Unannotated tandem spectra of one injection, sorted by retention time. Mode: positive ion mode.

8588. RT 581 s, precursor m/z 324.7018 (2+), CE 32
202.8723|100.0
308.9716|84.9
220.8810|77.6
296.9554|76.6
218.8680|73.9
72.0809|73.2
314.9698|63.7
278.9383|57.8
290.9652|50.8
309.9362|49.4
187.1052|44.9
310.9301|41.1
213.0925|41.0
209.8807|39.3
302.8120|38.8
312.1686|38.1
84.3818|34.7
494.8534|34.2
74.2117|33.5
51.6821|33.3
72.9221|30.5

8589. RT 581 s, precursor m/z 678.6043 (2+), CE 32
129.1021|100.0
120.0808|66.9
136.0755|65.1
666.3132|40.0
442.2734|32.4
110.0710|31.6
101.0710|28.1
860.4247|24.3
460.2778|23.5
860.9210|22.9
503.2492|22.7
861.4172|18.7
209.0941|18.4
226.1215|17.9
917.4542|17.5
243.1467|17.5
765.3844|17.0
147.0755|16.7
667.3260|16.3
102.0555|15.4
796.4038|15.3
443.2632|14.9
668.3004|14.1
649.2907|14.1
782.8646|14.0
185.1655|13.8
748.3823|12.9
619.3105|12.9

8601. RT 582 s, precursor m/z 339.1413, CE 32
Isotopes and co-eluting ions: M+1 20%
321.1845|100.0
137.0585|35.9
202.8719|34.8
209.0808|33.0
310.9281|32.1
322.9553|31.7
197.0948|30.5
297.1866|29.8
185.0990|27.1
255.1360|26.9
223.1140|26.5
281.1544|26.5
307.9188|24.6
219.7424|23.7

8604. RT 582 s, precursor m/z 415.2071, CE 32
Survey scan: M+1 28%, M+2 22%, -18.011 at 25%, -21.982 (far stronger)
415.2071|100.0
397.1982|19.7
353.1702|3.4
371.1816|3.0
379.1891|1.3
302.7673|0.9

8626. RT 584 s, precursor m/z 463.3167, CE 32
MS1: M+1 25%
463.3229|100.0
318.2068|13.9
363.2283|10.7
445.2116|9.3
418.2969|7.5
149.1204|6.0
236.1558|4.9
234.1525|3.9
417.2243|3.6
235.1462|3.3
84.0813|3.3
162.1289|3.2
223.1452|2.8
121.0893|2.8
375.2183|2.6
334.2422|2.3
148.1140|2.2
302.8091|2.2
134.0975|2.2
336.2464|2.0
237.1609|1.8
407.1560|1.6
357.2029|1.6
348.2193|1.4
109.0908|1.3
401.2317|1.3
319.7999|1.1

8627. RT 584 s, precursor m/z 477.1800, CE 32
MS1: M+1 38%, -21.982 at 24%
477.1746|100.0
431.1715|91.9
413.1647|63.2
459.1675|52.3
441.1585|37.2
415.1772|29.3
369.1425|25.1
371.1516|20.9
397.1688|18.9
305.1069|17.1
389.1624|16.1
333.1148|9.8
317.1141|8.9
83.0479|8.6
310.1965|8.1

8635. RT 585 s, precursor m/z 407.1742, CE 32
389.1456|100.0
371.1325|64.9
345.1116|50.3
363.1254|27.4
353.1230|18.2
327.1039|16.5
345.2014|12.1
375.2119|11.6
72.9372|8.2
393.2124|8.1
213.0373|7.3
279.0819|6.2
225.0239|5.9
351.1069|5.1
243.0345|4.7
227.0530|4.3
199.0206|4.1
237.0254|4.1
329.0821|4.1
239.0511|4.1

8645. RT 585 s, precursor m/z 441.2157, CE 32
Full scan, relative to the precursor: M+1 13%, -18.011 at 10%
409.1897|100.0
391.1789|54.6
347.1528|27.1
329.1423|16.0
373.1685|13.9
427.2000|12.8
355.1581|10.2

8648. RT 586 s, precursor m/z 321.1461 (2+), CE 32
312.1436|100.0
159.1176|45.0
303.2231|41.7
104.1076|40.5
144.9945|39.0
162.9715|38.6
312.6421|37.6
76.5604|37.5

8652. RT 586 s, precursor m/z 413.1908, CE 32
395.1754|100.0
351.1463|27.1
377.1642|24.5
333.1309|17.6
301.1393|8.7
359.1453|8.4

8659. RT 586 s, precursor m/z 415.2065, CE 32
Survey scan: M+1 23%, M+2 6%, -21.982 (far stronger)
415.2067|100.0
353.1710|2.3
397.1973|2.0

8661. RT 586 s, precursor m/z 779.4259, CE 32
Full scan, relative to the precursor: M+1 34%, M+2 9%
409.1896|100.0
391.1790|71.3
347.1526|45.5
373.1682|17.2
329.1424|16.8
779.4272|13.5
427.2006|12.1
355.1579|11.6

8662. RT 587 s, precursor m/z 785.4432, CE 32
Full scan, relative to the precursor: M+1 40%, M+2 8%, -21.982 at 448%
415.2067|100.0

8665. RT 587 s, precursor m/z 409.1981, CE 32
391.1793|100.0
347.1529|46.9
329.1425|28.4
373.1689|23.1
355.1578|16.5
311.1317|7.6
337.1487|6.4

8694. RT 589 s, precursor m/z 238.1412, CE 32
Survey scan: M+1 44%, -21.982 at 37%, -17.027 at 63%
238.1416|100.0
224.0639|5.7
208.0706|0.9
197.9268|0.7
225.0443|0.6
149.0592|0.6
73.0474|0.5

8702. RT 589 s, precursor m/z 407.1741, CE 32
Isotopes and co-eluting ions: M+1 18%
407.1754|100.0
389.1599|40.5
337.1343|15.9
371.1468|15.7
375.2157|12.9
345.1313|11.8
319.1182|8.6
99.0799|4.6
81.0693|3.8
353.1427|3.7
363.1243|3.6
239.0587|3.1
265.0719|2.6
305.1734|2.6
221.0465|2.4
223.0626|2.3
199.0293|2.3
267.0854|2.1
313.1082|2.1
331.1150|2.1
263.0993|2.0
343.1872|1.9
327.1170|1.9
183.0323|1.7
325.1749|1.6

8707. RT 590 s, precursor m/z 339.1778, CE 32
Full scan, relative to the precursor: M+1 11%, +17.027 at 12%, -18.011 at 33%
339.1801|100.0
321.1851|4.2
310.9312|3.3
322.9520|2.9
185.0962|2.7
202.8721|2.6
220.8815|2.2
169.0661|1.8
183.1157|1.8

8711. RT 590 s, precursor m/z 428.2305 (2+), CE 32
428.2333|100.0
410.1534|9.6
317.2499|3.5
274.5596|3.4
167.2943|2.9

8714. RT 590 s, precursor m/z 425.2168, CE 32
407.1513|100.0
389.1316|40.3
363.1262|23.4
371.1209|18.9
81.0698|7.9
345.1129|5.8
361.2265|4.6
349.0945|4.5
225.0415|4.3
99.0812|4.2
343.1947|4.0

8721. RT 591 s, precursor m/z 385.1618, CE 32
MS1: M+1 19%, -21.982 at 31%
385.1603|100.0
367.1498|2.2
86.0961|0.9
110.0724|0.7

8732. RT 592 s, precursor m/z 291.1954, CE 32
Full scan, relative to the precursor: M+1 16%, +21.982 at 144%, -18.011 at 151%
273.1851|100.0
175.1118|63.8
218.8685|28.4
255.1745|28.4
145.1015|17.8
131.0862|17.0
81.0699|15.1
93.0699|14.5
119.0854|13.8
157.1014|13.4
79.0543|12.7
107.0855|12.2
245.1900|12.2
105.0694|11.9
121.1012|11.6
171.1177|11.6
147.1180|11.3
227.1801|10.6
91.0543|10.5
95.0855|10.2
161.0954|10.1
135.1177|9.8
159.1164|9.4
237.1650|9.1
189.1275|9.0
220.8831|8.9
133.1013|8.7
208.8834|7.8

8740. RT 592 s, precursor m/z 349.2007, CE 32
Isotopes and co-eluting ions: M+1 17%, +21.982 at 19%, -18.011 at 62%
331.1902|100.0
313.1790|37.2
295.1703|15.3
299.1999|12.9
203.1061|10.9
317.2101|10.3
159.0803|10.1
81.0700|8.3
173.0960|8.3
145.1005|7.9
131.0854|7.8
185.0959|7.7
157.1015|7.5
143.0852|7.4
117.0697|7.4
183.1179|7.0
171.1171|6.7
169.1012|6.7
205.0849|6.7
187.1113|6.5
159.1162|6.4
199.1115|6.4
285.1836|6.3
125.0961|6.0
155.0847|5.9
277.1608|5.7
215.1063|5.5
217.1222|5.5

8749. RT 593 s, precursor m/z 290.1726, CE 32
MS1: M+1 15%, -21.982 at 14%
290.1712|100.0
218.8675|3.2
272.1628|2.2
192.0997|1.9
258.0591|1.6
208.8832|1.2
55.9340|1.2
84.9593|1.1
203.8814|1.1
216.8823|1.1
202.8717|1.0
72.9371|1.0
99.0136|0.8
133.1013|0.8
99.8968|0.8

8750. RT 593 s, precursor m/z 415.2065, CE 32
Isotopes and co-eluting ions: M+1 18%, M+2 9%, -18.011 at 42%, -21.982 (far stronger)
415.2074|100.0
397.1978|49.1
379.1831|7.0

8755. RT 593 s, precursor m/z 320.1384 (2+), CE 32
320.1373|100.0
311.1326|94.8
311.6339|32.0
221.8836|26.0
323.9561|25.5
219.8670|24.2
264.6251|21.6
289.1329|20.5
203.8744|20.1
218.8686|17.1
220.8838|16.5
305.9439|16.3
110.0702|15.5
249.1003|14.6
518.1853|14.6
178.7999|14.4
294.1534|13.5
124.4355|13.3

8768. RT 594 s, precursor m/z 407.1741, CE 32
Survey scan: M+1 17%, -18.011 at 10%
389.1573|100.0
233.0265|47.9
371.1444|39.5
375.2131|36.3
337.1341|36.2
319.1259|28.2
345.1309|27.7
388.2885|15.7
363.1260|14.1
322.0745|10.4
305.1732|10.0
389.2788|7.6
327.1162|6.4
199.0275|6.3
181.0167|4.9
318.1145|4.9
235.0444|4.9
331.1129|4.7
86.0957|4.6
294.0767|4.4
353.1335|4.3
333.1020|4.2
301.0995|4.2

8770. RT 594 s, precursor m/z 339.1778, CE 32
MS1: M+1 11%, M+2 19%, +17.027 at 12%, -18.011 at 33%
339.1811|100.0
220.8812|4.3
304.9446|3.9
202.8742|3.7
322.9576|3.4
226.1054|3.2
121.0621|2.7
144.9572|2.7

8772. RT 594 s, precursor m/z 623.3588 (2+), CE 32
623.3596|100.0
201.1235|49.5
444.2856|38.5
86.0965|16.3
110.0716|7.7
445.2895|7.6
229.1187|7.4
1017.6099|7.2
614.3542|6.4
509.3068|6.0
183.1130|5.4
614.8450|5.2
719.4417|4.9
903.5519|4.5
141.1020|4.3
87.0551|4.1
88.0398|3.9
832.5233|3.9
600.3687|3.7
156.1014|3.7
565.8521|3.4
509.8066|3.2
426.2787|2.9
158.0927|2.9
585.3704|2.9
343.1620|2.8
202.1270|2.7
1018.6010|2.6

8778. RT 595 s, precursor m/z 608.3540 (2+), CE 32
608.3558|100.0
201.1236|44.3
444.2864|35.6
86.0966|15.0
110.0714|6.2
445.2869|6.1
987.5909|5.9
141.1019|5.8
229.1205|5.6
183.1127|5.3
802.5062|4.9
494.3039|4.8
689.4296|4.5
600.3744|4.1
585.3654|4.0
87.0550|3.7
873.5646|3.6
88.0403|3.4
201.1639|3.2
343.1589|3.0
551.3395|2.9
186.0903|2.9
156.1024|2.8
550.8340|2.7
690.4174|2.7
599.8466|2.6
158.0937|2.4
988.5913|2.3

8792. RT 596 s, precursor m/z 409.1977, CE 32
391.1789|100.0
373.1683|41.0
267.0902|16.4
355.1582|13.5
347.1510|12.5
223.0648|10.9
303.1738|8.7
329.1385|8.6
249.0797|8.6
241.0751|7.8
285.1013|7.5
225.0807|7.5
321.1794|7.4
243.0921|4.3

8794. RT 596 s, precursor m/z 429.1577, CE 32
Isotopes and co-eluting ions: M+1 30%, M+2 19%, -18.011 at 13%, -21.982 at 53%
411.1490|100.0
397.1485|75.8
409.1327|40.7
429.1598|24.6
415.1595|19.0
379.1335|18.9
191.0009|17.9
353.1223|16.3
393.1399|15.2
361.1241|14.1
172.9918|12.3
339.1228|11.2
176.9856|11.0
187.0076|10.2
427.1484|9.9
391.1202|8.0
335.1119|7.9
341.1493|6.9
343.1188|6.0
367.1246|5.5
267.0701|5.4
241.0528|5.4
175.0079|5.0
185.0284|4.9
371.1368|4.7
213.0227|4.7
132.9961|4.6
201.0228|4.5

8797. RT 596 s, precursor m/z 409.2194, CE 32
391.1792|100.0
373.1688|44.5
267.0904|18.8
355.1582|13.6
223.0645|13.3
329.1398|11.0
249.0792|10.2
347.1512|10.2
303.1734|9.4
225.0805|7.6
241.0741|6.9
285.1030|6.5
321.1803|5.9
243.0908|4.4

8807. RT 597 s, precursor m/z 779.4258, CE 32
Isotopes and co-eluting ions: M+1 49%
409.1897|100.0
391.1790|19.9
373.1685|10.0

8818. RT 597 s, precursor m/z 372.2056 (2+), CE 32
391.1788|100.0
372.2001|22.7
299.2009|16.7
392.1836|15.4
409.1896|15.4
317.2111|11.5
121.1014|10.4
81.0696|4.6
93.0698|4.5
95.0848|4.2
263.1974|4.1

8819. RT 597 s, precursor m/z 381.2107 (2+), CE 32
391.1792|100.0
409.1898|41.8
177.0544|28.9
373.1687|21.9
299.2016|20.9
317.2118|18.8
392.1821|16.6
121.1013|10.9
379.1902|8.1
281.1918|7.0
410.1952|6.9
145.0293|6.4
95.0858|5.8
93.0704|5.2
273.1864|5.2
81.0702|4.7
263.1987|4.7
363.1844|4.2

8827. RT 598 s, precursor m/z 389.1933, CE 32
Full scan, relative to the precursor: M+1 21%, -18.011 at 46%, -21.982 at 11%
371.1311|100.0
371.1809|71.9
345.1163|36.6
55.9348|23.5
353.1195|21.9
72.9374|17.2
319.1344|16.3
308.0672|14.3
341.1162|14.2
278.0561|12.4
361.1361|12.3
343.1283|11.2
309.0782|10.7
264.0793|10.3
327.0999|10.1
369.1129|9.4
357.1923|9.4
329.1085|9.4
251.0628|9.3
277.0517|9.1
387.1236|9.1
307.0620|8.5
105.0691|8.3
107.0864|8.3
318.2066|7.9

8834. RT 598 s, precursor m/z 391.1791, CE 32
373.1884|100.0
377.1905|82.1
355.1571|16.1
303.1669|15.4
149.0238|14.8
347.1507|14.3
359.1756|12.1
321.1779|11.9
329.1516|9.9
223.0658|8.8
243.0906|7.1
241.0763|6.1

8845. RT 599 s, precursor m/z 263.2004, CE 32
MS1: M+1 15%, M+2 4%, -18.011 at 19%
263.2032|100.0
135.1168|37.9
121.1013|24.5
93.0700|19.8
107.0860|19.5
81.0700|12.0
149.1328|11.5
133.1013|11.4
147.1174|9.8
95.0859|9.0
79.0545|8.5
105.0699|7.4
119.0856|6.6
109.1008|6.5
245.1528|6.5
187.1476|6.0
145.1006|6.0
227.1788|5.7
161.1322|5.3
217.1577|5.3
245.1947|5.0
67.0543|4.6
163.1113|4.2
91.0543|3.9
83.0859|3.4
159.1149|3.4
131.0852|3.3
171.1179|3.2

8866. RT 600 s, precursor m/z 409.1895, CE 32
409.1860|100.0
391.1609|66.5
373.1483|50.8
347.1300|29.7
365.1404|14.9
355.1389|11.6
329.1229|9.6
353.1215|8.0
347.2188|8.0
395.2307|6.6
261.0574|4.6
305.0954|4.4
281.0926|4.2
371.1283|4.1
227.0504|4.1
279.0833|3.8
201.0350|3.8
267.0871|3.2
377.2146|3.2
215.0514|3.2
315.1826|3.1
307.1160|2.9
213.0345|2.8
301.0891|2.7
223.0614|2.7

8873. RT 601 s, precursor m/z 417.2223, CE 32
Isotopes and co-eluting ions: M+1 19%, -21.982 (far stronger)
417.2227|100.0
355.1881|2.0
399.2180|1.9

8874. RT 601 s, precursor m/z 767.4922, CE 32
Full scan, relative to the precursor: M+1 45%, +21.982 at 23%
395.2403|100.0
377.2285|7.7

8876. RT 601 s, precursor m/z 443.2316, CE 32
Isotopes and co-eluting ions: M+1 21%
411.2050|100.0
393.1948|65.9
349.1686|30.7
331.1578|20.3
375.1849|18.3
429.2164|18.2
357.1731|16.0
313.1473|5.1
339.1609|4.2

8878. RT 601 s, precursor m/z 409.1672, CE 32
391.1597|100.0
373.1479|80.8
347.1294|47.8
365.1406|25.7
355.1367|20.7
329.1219|16.4
353.1184|13.2
395.2253|10.4
347.2182|8.1
279.0839|7.6
305.0950|7.6
327.0974|6.8
281.0979|6.0
227.0521|5.9
239.0449|5.6
267.0895|5.4
261.0599|5.4
215.0544|5.3
371.1269|5.0
201.0348|4.9
377.2126|4.8
241.0678|4.8
337.1364|4.7
303.0962|4.5
265.0593|4.4
307.1111|4.4
72.9366|4.2
359.2037|4.1

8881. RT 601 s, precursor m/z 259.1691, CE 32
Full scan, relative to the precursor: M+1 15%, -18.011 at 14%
131.0857|100.0
145.1012|50.2
143.0857|35.1
117.0699|20.9
223.1482|19.6
157.1012|17.0
105.0697|16.5
129.0702|15.9
159.1177|14.6
245.0451|13.2
91.0546|13.2
119.0853|11.4
241.1508|11.2
133.1016|10.0
81.0699|9.8
181.1009|9.6
171.1155|9.6
95.0860|9.3
67.0542|8.9
147.1165|8.2
93.0697|8.1
241.1990|7.9
147.0803|7.8
83.0858|7.2
161.0963|6.8
185.1329|6.2
197.1337|6.0
218.8689|6.0

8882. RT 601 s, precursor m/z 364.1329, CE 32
364.1320|100.0
346.1278|59.1
55.9346|33.3
72.9366|20.3
321.0742|16.4
90.9467|13.5
334.1187|13.4
335.1233|12.5
245.0433|12.2
283.0591|11.0
265.0505|10.9
302.0865|10.5
165.9692|10.5
328.1116|10.4
336.1343|10.0
71.9287|9.6
320.0998|8.5
344.1034|7.7
144.9580|7.0
128.9628|6.5
294.0848|6.3
306.0895|6.3
102.9466|5.9
89.9401|5.6
318.1249|5.3
133.9658|5.0
276.0788|4.9
307.0622|4.6

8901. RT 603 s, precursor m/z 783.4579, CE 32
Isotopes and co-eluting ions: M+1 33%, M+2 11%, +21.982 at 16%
411.2052|100.0
129.1026|92.8
393.1960|60.3
86.0967|60.2
84.0443|51.6
84.0811|38.3
101.0730|36.4
110.0715|33.2
136.0753|25.9

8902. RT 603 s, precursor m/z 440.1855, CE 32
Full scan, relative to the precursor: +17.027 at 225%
336.1380|100.0
397.9037|42.9
190.8730|34.6
364.1366|30.5
256.7115|30.2
208.8851|26.2

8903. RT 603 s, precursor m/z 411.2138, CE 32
393.1937|100.0
349.1681|43.3
331.1572|29.9
375.1849|26.8
357.1736|25.1
367.1462|5.2
287.1374|4.3

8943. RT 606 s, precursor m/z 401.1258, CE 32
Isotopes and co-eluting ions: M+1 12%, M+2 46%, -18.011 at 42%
311.0954|100.0
293.0822|92.1
319.1025|52.2
387.1450|45.3
369.1499|41.1
355.1215|35.0
337.1223|33.7
343.1494|32.1
339.0841|23.9
251.0672|21.2

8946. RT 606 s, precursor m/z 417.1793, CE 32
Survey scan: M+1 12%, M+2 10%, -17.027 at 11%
339.1493|100.0
357.1601|89.8
399.2124|64.8
321.1401|56.5
303.1301|56.2
295.1252|53.6
277.1141|30.3
385.1355|28.0
123.1180|22.9
270.9221|19.0

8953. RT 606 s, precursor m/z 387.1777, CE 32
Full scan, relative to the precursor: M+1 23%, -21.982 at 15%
387.1777|100.0
369.1655|6.4

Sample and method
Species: Homo sapiens
MS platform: Thermo Q Exactive HF-X Orbitrap
Material: seminal plasma
Clinical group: normal semen quality
Birth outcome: Live birth
This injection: seminal quality: NSQ
Title: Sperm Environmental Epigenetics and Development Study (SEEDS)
